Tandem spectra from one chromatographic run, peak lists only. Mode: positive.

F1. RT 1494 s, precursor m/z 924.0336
# abundant (above 40% of base peak)
256.2310 / 258.1082 / 274.1761 / 284.2224 / 529.3744 / 640.3928 / 641.3934 / 924.0433
# less abundant (10-40%)
86.0971 / 242.1523 / 256.1662 / 259.1109 / 310.2416 / 349.0065 / 439.2810 / 541.3265 / 563.5031 / 569.3524 / 575.5038 / 666.4103 / 668.4223 / 753.4811

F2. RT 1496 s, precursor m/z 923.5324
# abundant (above 40% of base peak)
923.5366
# less abundant (10-40%)
86.0973 / 256.1661 / 257.1527 / 258.1089 / 274.1779 / 284.2224 / 284.2606 / 310.2396 / 339.2914 / 349.0045 / 357.1772 / 358.1846 / 529.3756 / 541.3234 / 575.5034 / 640.3923 / 641.3976 / 666.4081 / 668.4200 / 753.4807 / 779.4908

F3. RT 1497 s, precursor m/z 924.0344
# abundant (above 40% of base peak)
256.1655 / 274.1768 / 666.4085 / 924.0394
# less abundant (10-40%)
242.1510 / 256.2284 / 257.1503 / 258.1110 / 282.2455 / 284.2261 / 310.2394 / 312.2545 / 357.1783 / 529.3762 / 530.3773 / 567.3425 / 569.3558 / 575.5031 / 640.3962 / 641.3970 / 668.4249 / 754.4895

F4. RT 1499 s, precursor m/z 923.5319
# abundant (above 40% of base peak)
242.1508 / 256.2290 / 258.1109 / 274.1781 / 284.2239 / 310.2378 / 312.2555 / 357.1802 / 529.3730 / 640.3932 / 666.4070 / 668.4255 / 669.4258 / 923.5379
# less abundant (10-40%)
86.0973 / 228.1333 / 240.0992 / 256.1677 / 257.1483 / 282.2439 / 355.2344 / 569.3534

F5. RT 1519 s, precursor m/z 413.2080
# abundant (above 40% of base peak)
413.2083
# low abundance (below 10%)
71.0866 / 81.0689 / 107.0852 / 109.1009 / 125.0952 / 203.1066 / 239.1326 / 257.1432 / 290.0894 / 308.1353 / 313.2050 / 321.1014 / 324.1454 / 325.1547 / 355.2333 / 371.2252 / 389.2424 / 393.1727 / 407.2506 / 411.0943 / 411.3581

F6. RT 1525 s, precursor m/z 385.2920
# abundant (above 40% of base peak)
385.2935
# less abundant (10-40%)
225.0439
# low abundance (below 10%)
71.0853 / 149.0459 / 167.0558 / 207.0329 / 219.1772 / 223.0644 / 267.0001 / 281.0525 / 283.0298 / 285.0098 / 299.0625 / 383.2076 / 383.2765

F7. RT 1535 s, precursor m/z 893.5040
# abundant (above 40% of base peak)
242.1526 / 256.2281 / 258.1092 / 284.2233 / 541.3265 / 640.3953 / 641.3988 / 893.5100
# less abundant (10-40%)
86.0960 / 240.0984 / 257.2346 / 285.2273 / 355.2352 / 357.1819 / 413.2650 / 430.2923 / 542.3268 / 642.3972 / 652.3917 / 662.3785 / 753.4760 / 754.4774

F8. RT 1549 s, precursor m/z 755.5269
# abundant (above 40% of base peak)
461.3110 / 461.8129
# less abundant (10-40%)
462.3145 / 470.3164 / 470.8184
# low abundance (below 10%)
295.2274 / 462.8155 / 471.3197

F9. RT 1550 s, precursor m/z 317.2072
# abundant (above 40% of base peak)
270.1854 / 295.2276 / 317.2107
# less abundant (10-40%)
85.1027 / 120.0441 / 195.1408 / 266.1911 / 271.1894 / 289.1831 / 296.2316 / 307.1941 / 308.1994
# low abundance (below 10%)
58.0646 / 146.0582 / 233.0683 / 253.1791 / 257.1082 / 257.2144 / 267.1942 / 290.1870 / 297.3343 / 315.3418

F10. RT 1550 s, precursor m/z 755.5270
# abundant (above 40% of base peak)
461.3113 / 461.8129
# less abundant (10-40%)
462.3145 / 470.3166 / 470.8182
# low abundance (below 10%)
295.2277 / 462.8157 / 471.3195

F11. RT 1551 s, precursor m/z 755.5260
# abundant (above 40% of base peak)
461.3113 / 461.8130
# less abundant (10-40%)
462.3144 / 470.3166 / 470.8184
# low abundance (below 10%)
295.2278 / 462.8160 / 471.3194

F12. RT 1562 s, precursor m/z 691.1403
# abundant (above 40% of base peak)
191.1071 / 224.0202 / 240.0151 / 508.1615
# less abundant (10-40%)
173.0965 / 183.9892 / 210.0048 / 225.0234 / 396.2157 / 462.1570 / 492.1671 / 509.1666
# low abundance (below 10%)
167.9939 / 192.1105 / 206.0100 / 226.0157 / 241.0194 / 305.1544 / 358.0941 / 490.1505 / 549.4894 / 691.1450

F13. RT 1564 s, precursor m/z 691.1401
# abundant (above 40% of base peak)
191.1074 / 210.0046 / 224.0203 / 240.0154 / 508.1626
# less abundant (10-40%)
167.9932 / 173.0970 / 183.9890 / 225.0237 / 396.2150 / 462.1575 / 490.1510 / 492.1664 / 509.1644 / 691.1428
# low abundance (below 10%)
192.1106 / 206.0094 / 226.0170 / 305.1537 / 323.1657 / 358.0946 / 463.1595

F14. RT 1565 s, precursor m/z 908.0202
# abundant (above 40% of base peak)
908.0247
# less abundant (10-40%)
306.2075 / 317.2095 / 319.2253
# low abundance (below 10%)
86.0967 / 192.1025 / 193.1224 / 242.1508 / 256.2285 / 258.1082 / 284.2224 / 290.2135 / 318.2141 / 320.2294 / 357.1785 / 529.3724 / 640.3942 / 646.3841 / 662.3786 / 664.3946 / 666.4080 / 713.4573

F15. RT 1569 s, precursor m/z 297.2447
# abundant (above 40% of base peak)
295.2276
# less abundant (10-40%)
279.2327
# low abundance (below 10%)
209.1544 / 223.1335 / 239.1651 / 251.2378

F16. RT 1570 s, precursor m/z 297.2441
# abundant (above 40% of base peak)
295.2274
# less abundant (10-40%)
279.2326
# low abundance (below 10%)
195.1382 / 209.1540 / 223.1335 / 239.1649 / 251.2377

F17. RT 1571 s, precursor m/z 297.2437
# abundant (above 40% of base peak)
295.2276
# less abundant (10-40%)
279.2329
# low abundance (below 10%)
195.1387 / 209.1544 / 223.1337 / 223.1701 / 239.1651 / 251.2380 / 280.2362

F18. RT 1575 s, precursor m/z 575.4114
# abundant (above 40% of base peak)
575.4144
# less abundant (10-40%)
405.2113
# low abundance (below 10%)
105.0696 / 237.0233 / 404.2041 / 406.2148 / 407.2096 / 573.3069 / 573.3983

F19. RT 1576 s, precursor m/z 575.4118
# abundant (above 40% of base peak)
575.4147
# less abundant (10-40%)
405.2116
# low abundance (below 10%)
105.0702 / 236.0153 / 237.0233 / 406.2142 / 407.2080 / 573.4003

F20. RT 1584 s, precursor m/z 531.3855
# abundant (above 40% of base peak)
531.3881
# less abundant (10-40%)
361.1848
# low abundance (below 10%)
192.9973 / 311.2025 / 360.1779 / 362.1884 / 363.1815 / 529.3734

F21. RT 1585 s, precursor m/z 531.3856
# abundant (above 40% of base peak)
531.3879
# less abundant (10-40%)
361.1848
# low abundance (below 10%)
192.9968 / 311.2018 / 312.2061 / 360.1777 / 362.1876 / 363.1822 / 529.3730

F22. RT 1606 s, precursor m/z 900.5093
# abundant (above 40% of base peak)
900.5159
# less abundant (10-40%)
284.2221 / 529.3732 / 530.3774 / 545.3492 / 640.3937
# low abundance (below 10%)
86.0971 / 242.1502 / 256.2273 / 258.1085 / 310.2401 / 311.2589 / 531.3721 / 541.3273 / 546.3533 / 547.2328 / 547.3516 / 549.4899 / 575.5038 / 626.3777 / 641.3930 / 753.4794

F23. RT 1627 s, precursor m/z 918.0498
# abundant (above 40% of base peak)
86.0969 / 192.1029 / 193.1231 / 242.1508 / 258.1093 / 280.2286 / 290.2128 / 306.2070 / 308.2226 / 355.2345 / 357.1777 / 373.2451 / 437.2656 / 486.3298 / 565.3248 / 614.3878 / 662.3759 / 664.3922 / 680.3876 / 698.3976 / 727.4723 / 895.5650

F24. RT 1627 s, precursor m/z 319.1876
# abundant (above 40% of base peak)
319.1884
# less abundant (10-40%)
71.0854 / 77.0068 / 83.0845 / 89.0590 / 95.0847 / 105.0703 / 120.0419 / 125.0221 / 125.0973 / 147.1176 / 175.0618 / 186.0551 / 195.1037 / 218.9940 / 223.1328 / 233.0684 / 265.1806 / 298.1828
# low abundance (below 10%)
163.9780 / 235.0930 / 262.1015

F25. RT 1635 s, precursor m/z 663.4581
# abundant (above 40% of base peak)
343.2251
# less abundant (10-40%)
341.2674 / 344.2287
# low abundance (below 10%)
342.2706

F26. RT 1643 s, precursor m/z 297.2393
# abundant (above 40% of base peak)
295.2279
# less abundant (10-40%)
297.2403
# low abundance (below 10%)
239.1637

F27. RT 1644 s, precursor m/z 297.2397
# abundant (above 40% of base peak)
295.2275
# less abundant (10-40%)
297.2399
# low abundance (below 10%)
239.1650

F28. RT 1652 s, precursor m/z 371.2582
# abundant (above 40% of base peak)
203.0717
# less abundant (10-40%)
202.0641 / 371.2600
# low abundance (below 10%)
204.0755 / 205.0679

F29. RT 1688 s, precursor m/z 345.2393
# abundant (above 40% of base peak)
211.1195
# less abundant (10-40%)
95.0606 / 128.0834 / 212.1240 / 220.0603
# low abundance (below 10%)
137.0239 / 345.2408

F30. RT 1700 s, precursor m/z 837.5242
# abundant (above 40% of base peak)
86.0966 / 282.2437 / 310.2388
# less abundant (10-40%)
240.0989 / 242.1514 / 258.1094 / 260.1603 / 283.2454 / 311.2426 / 357.1785 / 373.2465 / 374.2480 / 439.2815 / 567.3403 / 666.4082 / 667.4118 / 767.4998
# low abundance (below 10%)
339.1693 / 456.3058 / 486.3289 / 599.4142 / 779.4922

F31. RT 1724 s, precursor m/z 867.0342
# abundant (above 40% of base peak)
240.1970 / 258.1094 / 497.2984 / 596.3668
# less abundant (10-40%)
86.0965 / 240.0992 / 242.1507 / 260.1620 / 355.2348 / 357.1789 / 369.2397 / 373.2449 / 386.2660 / 486.3292 / 498.3015 / 563.5051 / 597.3706 / 614.3913 / 709.4515 / 710.4559 / 727.4714
# low abundance (below 10%)
212.2019

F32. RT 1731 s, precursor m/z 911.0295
# abundant (above 40% of base peak)
256.2283 / 258.1093 / 284.2225 / 529.3741 / 640.3926 / 911.0345
# less abundant (10-40%)
86.0965 / 240.0977 / 242.1499 / 341.2177 / 357.1774 / 373.2464 / 413.2656 / 541.3239 / 641.3967 / 666.4088 / 668.4225 / 727.4752 / 753.4776 / 895.5593 / 907.5245 / 909.5251

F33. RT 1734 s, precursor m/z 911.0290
# abundant (above 40% of base peak)
284.2242 / 529.3746 / 640.3926 / 911.0334
# less abundant (10-40%)
240.0990 / 242.1507 / 256.2280 / 258.1106 / 284.2594 / 310.2381 / 355.2360 / 357.1773 / 373.2445 / 413.2650 / 430.2888 / 541.3270 / 641.3965 / 668.4301 / 727.4738 / 753.4752 / 908.5280 / 909.5266

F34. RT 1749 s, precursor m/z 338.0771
# abundant (above 40% of base peak)
167.9942 / 191.1071 / 224.0208
# less abundant (10-40%)
76.0762 / 135.0813 / 169.9893 / 179.9936 / 180.0515 / 191.9942 / 192.1103 / 206.0103 / 207.0167 / 225.0238 / 226.0166
# low abundance (below 10%)
168.9971 / 173.0978 / 208.0053 / 210.0054 / 267.1393 / 283.1693 / 318.0628 / 322.3124

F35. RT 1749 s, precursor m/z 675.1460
# abundant (above 40% of base peak)
224.0207
# less abundant (10-40%)
191.1069 / 225.0233 / 535.4739 / 675.1491
# low abundance (below 10%)
167.9946 / 173.0967 / 206.0104 / 226.0170 / 305.1567 / 358.0933 / 490.1523 / 508.1624 / 524.1382 / 536.4755

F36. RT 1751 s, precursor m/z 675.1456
# abundant (above 40% of base peak)
224.0206
# less abundant (10-40%)
191.1068 / 225.0235 / 358.0945 / 535.4744 / 675.1489
# low abundance (below 10%)
167.9945 / 173.0969 / 206.0101 / 226.0182 / 508.1644 / 524.1378 / 536.4756

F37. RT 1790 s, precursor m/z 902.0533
# abundant (above 40% of base peak)
256.2274 / 258.1093 / 282.2437 / 284.2242 / 310.2374 / 413.2658 / 541.3254 / 640.3931 / 666.4078
# less abundant (10-40%)
86.0959 / 228.1342 / 240.0984 / 242.1499 / 257.2317 / 260.1608 / 341.2194 / 355.2330 / 357.1771 / 439.2802 / 542.3264 / 641.3957 / 753.4749

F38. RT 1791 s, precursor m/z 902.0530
# abundant (above 40% of base peak)
256.2282 / 258.1087 / 284.2230 / 310.2384 / 640.3931 / 666.4116
# less abundant (10-40%)
86.0963 / 240.0993 / 242.1513 / 282.2430 / 311.2428 / 357.1766 / 373.2494 / 413.2664 / 439.2811 / 541.3256 / 542.3272 / 567.3407 / 641.3989 / 667.4133 / 727.4718 / 753.4776

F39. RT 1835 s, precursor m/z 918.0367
# abundant (above 40% of base peak)
918.0412
# less abundant (10-40%)
86.0971 / 256.2276 / 258.1083 / 284.2230 / 284.2607 / 640.3927 / 666.4077 / 753.4803
# low abundance (below 10%)
242.1511 / 285.2272 / 310.2390 / 312.2570 / 357.1779 / 413.2646 / 541.3237 / 549.4891 / 567.3445 / 569.3560 / 641.3993 / 668.4246 / 916.5269

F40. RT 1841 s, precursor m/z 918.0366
# abundant (above 40% of base peak)
918.0384
# less abundant (10-40%)
86.0968 / 258.1079 / 284.2224 / 640.3928 / 668.4262
# low abundance (below 10%)
242.1510 / 256.2287 / 282.2455 / 284.2589 / 310.2373 / 312.2549 / 357.1774 / 549.4888 / 567.3433 / 569.3593 / 641.3954 / 666.4053 / 727.4738 / 753.4781 / 781.5062 / 782.5081

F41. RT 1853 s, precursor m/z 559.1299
# abundant (above 40% of base peak)
559.1326
# less abundant (10-40%)
357.0688
# low abundance (below 10%)
73.0467 / 223.0644 / 224.0660 / 225.0436 / 225.0618 / 227.0399 / 266.9991 / 268.9983 / 283.0513 / 285.0105 / 286.0105 / 287.0094 / 299.0624 / 300.0621 / 301.0598 / 355.0707 / 356.0716 / 358.0707 / 359.0677 / 389.2161

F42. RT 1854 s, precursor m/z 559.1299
# abundant (above 40% of base peak)
559.1329
# less abundant (10-40%)
357.0686
# low abundance (below 10%)
73.0469 / 223.0640 / 224.0652 / 225.0436 / 225.0624 / 267.0002 / 268.9971 / 283.0489 / 285.0102 / 286.0120 / 287.0075 / 299.0629 / 300.0630 / 301.0599 / 302.0619 / 355.0719 / 356.0718 / 358.0691 / 359.0670 / 389.2158

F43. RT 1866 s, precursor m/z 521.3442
# abundant (above 40% of base peak)
335.2204 / 351.2154 / 521.3450
# less abundant (10-40%)
209.1158 / 336.2228 / 352.2193 / 353.2295

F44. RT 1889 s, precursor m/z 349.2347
# abundant (above 40% of base peak)
211.1196
# less abundant (10-40%)
95.0608 / 128.0826 / 212.1230 / 220.0613
# low abundance (below 10%)
83.0598 / 98.9852 / 112.0865 / 137.0234 / 347.1332

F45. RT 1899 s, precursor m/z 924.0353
# abundant (above 40% of base peak)
640.3930 / 924.0415
# less abundant (10-40%)
86.0966 / 242.1517 / 256.2276 / 258.1097 / 260.1607 / 282.2426 / 284.2232 / 285.2280 / 310.2366 / 413.2651 / 541.3259 / 567.3409 / 641.3950 / 666.4072 / 667.4082 / 753.4758
# low abundance (below 10%)
355.2357 / 357.1766 / 373.2445 / 486.3289

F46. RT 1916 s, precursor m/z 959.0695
# abundant (above 40% of base peak)
256.2278 / 284.2228 / 640.3927
# less abundant (10-40%)
86.0969 / 101.0727 / 214.1546 / 242.1489 / 258.1063 / 299.0624 / 341.2183 / 355.0696 / 357.1757 / 359.0305 / 413.2642 / 429.0868 / 430.0908 / 486.3347 / 541.3200 / 614.3890 / 641.3901 / 727.4692 / 753.4767

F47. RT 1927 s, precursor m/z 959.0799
# abundant (above 40% of base peak)
256.2288 / 258.1083 / 284.2224 / 413.2644
# less abundant (10-40%)
84.0438 / 86.0974 / 101.0705 / 225.0427 / 228.1335 / 238.2171 / 240.0996 / 242.1504 / 243.1519 / 257.2293 / 260.1605 / 285.2273 / 355.2327 / 373.2418 / 541.3257 / 542.3266 / 640.3962 / 753.4736

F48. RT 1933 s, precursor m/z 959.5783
# abundant (above 40% of base peak)
242.1509 / 256.2282 / 258.1101 / 284.2238 / 640.3932
# less abundant (10-40%)
86.0964 / 146.0607 / 239.0959 / 260.1624 / 299.0619 / 355.0699 / 355.2327 / 357.1800 / 413.2699 / 429.0915 / 430.0875 / 486.3306 / 541.3218 / 614.3837 / 641.3932 / 727.4719 / 753.4744

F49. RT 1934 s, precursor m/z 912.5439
# abundant (above 40% of base peak)
258.1086 / 282.2434 / 310.2382 / 567.3404 / 666.4088
# less abundant (10-40%)
283.2473 / 311.2416 / 339.1685 / 357.1784 / 439.2814 / 568.3436 / 667.4117 / 688.3922 / 779.4920 / 780.4974
# low abundance (below 10%)
240.1001 / 259.1119 / 440.2830 / 456.3082 / 589.3195 / 649.3832 / 668.4105

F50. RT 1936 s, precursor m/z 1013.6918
# abundant (above 40% of base peak)
1013.7007
# low abundance (below 10%)
71.0852 / 89.0596 / 90.0653 / 117.0899 / 142.0923 / 146.0571 / 256.2300 / 259.1698 / 260.1601 / 281.2476 / 283.1782 / 297.1566 / 310.2360 / 311.1908 / 314.3096 / 331.1172 / 357.3379 / 529.3175 / 541.3366 / 566.4675 / 797.5513

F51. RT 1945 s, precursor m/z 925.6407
# abundant (above 40% of base peak)
925.6455
# low abundance (below 10%)
86.0966 / 89.0602 / 133.0869 / 192.1039 / 242.1535 / 258.1090 / 260.1622 / 282.2444 / 310.2393 / 461.2626 / 923.5417 / 924.0392

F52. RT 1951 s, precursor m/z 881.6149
# abundant (above 40% of base peak)
881.6194
# low abundance (below 10%)
86.0967 / 89.0601 / 133.0863 / 242.1508 / 256.2278 / 258.1085 / 268.2277 / 355.2346 / 397.2707 / 624.3995

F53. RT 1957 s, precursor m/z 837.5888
# abundant (above 40% of base peak)
837.5926
# low abundance (below 10%)
837.9280

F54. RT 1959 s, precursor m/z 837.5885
# abundant (above 40% of base peak)
837.5925
# low abundance (below 10%)
837.9264

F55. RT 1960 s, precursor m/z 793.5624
# abundant (above 40% of base peak)
793.5664

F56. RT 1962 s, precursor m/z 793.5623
# abundant (above 40% of base peak)
793.5663
# low abundance (below 10%)
89.0601

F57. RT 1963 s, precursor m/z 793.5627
# abundant (above 40% of base peak)
793.5663
# low abundance (below 10%)
89.0599

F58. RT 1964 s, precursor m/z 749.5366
# abundant (above 40% of base peak)
749.5401
# low abundance (below 10%)
89.0596

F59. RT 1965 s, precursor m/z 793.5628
# abundant (above 40% of base peak)
793.5660
# low abundance (below 10%)
89.0600

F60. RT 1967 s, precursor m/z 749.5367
# abundant (above 40% of base peak)
749.5405
# low abundance (below 10%)
89.0601

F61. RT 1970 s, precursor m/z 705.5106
# abundant (above 40% of base peak)
705.5140
# low abundance (below 10%)
89.0601

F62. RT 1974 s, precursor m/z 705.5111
# abundant (above 40% of base peak)
705.5142
# low abundance (below 10%)
89.0598

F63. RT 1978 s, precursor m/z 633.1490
# abundant (above 40% of base peak)
633.1519
# less abundant (10-40%)
356.0713 / 357.0693
# low abundance (below 10%)
73.0470 / 223.0645 / 224.0656 / 225.0620 / 267.0001 / 268.9972 / 281.0524 / 285.0099 / 286.0111 / 287.0079 / 299.0621 / 300.0634 / 301.0605 / 355.0706 / 358.0695 / 359.0673 / 360.0301 / 361.0271 / 631.4781

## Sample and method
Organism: Pseudomonas putida
Instrument: maXis
Preparation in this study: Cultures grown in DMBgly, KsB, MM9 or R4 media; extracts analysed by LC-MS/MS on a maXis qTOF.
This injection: strain: BW11M1; medium: DMBgly
Title: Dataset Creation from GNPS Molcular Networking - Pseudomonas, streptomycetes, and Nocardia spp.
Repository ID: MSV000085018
